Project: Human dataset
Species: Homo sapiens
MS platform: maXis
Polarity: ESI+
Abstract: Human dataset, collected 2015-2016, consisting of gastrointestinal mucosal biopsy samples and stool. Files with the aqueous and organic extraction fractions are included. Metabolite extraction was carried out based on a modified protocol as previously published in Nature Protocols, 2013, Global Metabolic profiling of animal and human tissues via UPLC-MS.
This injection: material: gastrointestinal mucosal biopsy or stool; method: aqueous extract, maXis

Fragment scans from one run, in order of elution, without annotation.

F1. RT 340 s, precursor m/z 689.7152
#1 689.721|1000
#2 602.013|483
#3 177.110|460
#4 133.087|426
#5 687.376|407
#6 622.030|348
#7 687.701|309
#8 210.114|275
#9 120.084|268
#10 136.087|259
#11 649.988|256
#12 688.047|220
#13 129.068|215
#14 173.125|211

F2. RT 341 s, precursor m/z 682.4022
#1 622.025|1000
#2 133.086|469
#3 124.081|242
#4 210.115|159
#5 146.093|135
#6 110.075|133
#7 155.104|126
#8 134.088|125
#9 168.106|120
#10 144.073|115
#11 166.088|112
#12 111.075|109
#13 543.269|92
#14 551.305|81

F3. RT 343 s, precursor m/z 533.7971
#1 133.086|1000
#2 177.111|450
#3 124.080|299
#4 533.795|291
#5 144.076|271
#6 102.066|251
#7 531.294|246
#8 146.092|228
#9 188.105|228
#10 131.067|216
#11 240.115|204
#12 221.138|202
#13 166.088|196
#14 199.092|185

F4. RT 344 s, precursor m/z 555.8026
#1 177.111|1000
#2 133.085|921
#3 144.074|798
#4 166.088|617
#5 555.798|497
#6 254.141|443
#7 188.103|411
#8 161.046|392
#9 174.069|389
#10 221.135|386
#11 516.287|354
#12 532.285|339
#13 131.069|323
#14 405.207|313

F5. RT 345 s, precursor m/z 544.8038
#1 102.067|1000
#2 133.086|974
#3 146.091|875
#4 177.110|841
#5 124.081|527
#6 152.060|486
#7 144.079|426
#8 188.102|365
#9 174.074|358
#10 138.029|339
#11 166.083|326
#12 196.088|251
#13 233.068|248
#14 110.074|224

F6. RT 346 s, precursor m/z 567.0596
#1 133.087|1000
#2 177.111|611
#3 567.057|601
#4 166.089|506
#5 565.309|493
#6 140.029|448
#7 184.052|399
#8 174.072|392
#9 188.105|392
#10 210.117|392
#11 218.099|366
#12 278.096|320
#13 221.141|314
#14 131.070|307

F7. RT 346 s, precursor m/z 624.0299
#1 622.029|1000
#2 540.004|119
#3 477.988|48
#4 558.017|43
#5 455.985|33
#6 475.993|33
#7 393.971|31
#8 624.032|29
#9 541.009|25
#10 331.952|25
#11 415.970|20

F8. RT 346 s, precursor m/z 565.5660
#1 166.090|1000
#2 177.111|679
#3 133.087|591
#4 144.074|486
#5 168.106|476
#6 131.059|361
#7 138.030|351
#8 136.078|316
#9 435.217|298
#10 240.107|291
#11 199.120|281
#12 210.117|276
#13 152.059|268
#14 155.100|263

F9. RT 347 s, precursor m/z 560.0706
#1 133.086|1000
#2 144.074|948
#3 177.111|752
#4 124.080|467
#5 166.085|465
#6 146.097|449
#7 437.248|316
#8 188.102|313
#9 221.131|311
#10 349.178|287
#11 525.289|285
#12 148.053|245
#13 347.165|235
#14 391.192|219

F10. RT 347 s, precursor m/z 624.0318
#1 622.029|1000
#2 540.005|151
#3 477.988|62
#4 558.014|51
#5 393.971|35
#6 475.993|33
#7 624.034|24
#8 455.987|23
#9 415.971|22
#10 541.006|20

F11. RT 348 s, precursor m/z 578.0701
#1 133.087|1000
#2 177.114|686
#3 102.068|548
#4 144.075|406
#5 576.562|388
#6 174.070|368
#7 188.101|314
#8 221.139|306
#9 166.090|296
#10 393.199|287
#11 210.106|271
#12 576.308|271
#13 515.298|253
#14 262.121|246

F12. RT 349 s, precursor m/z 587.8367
#1 177.112|1000
#2 133.087|692
#3 188.105|503
#4 166.091|472
#5 144.077|457
#6 161.046|427
#7 124.081|360
#8 146.093|323
#9 233.070|292
#10 210.115|284
#11 586.068|255
#12 196.086|250
#13 139.048|240
#14 218.096|219
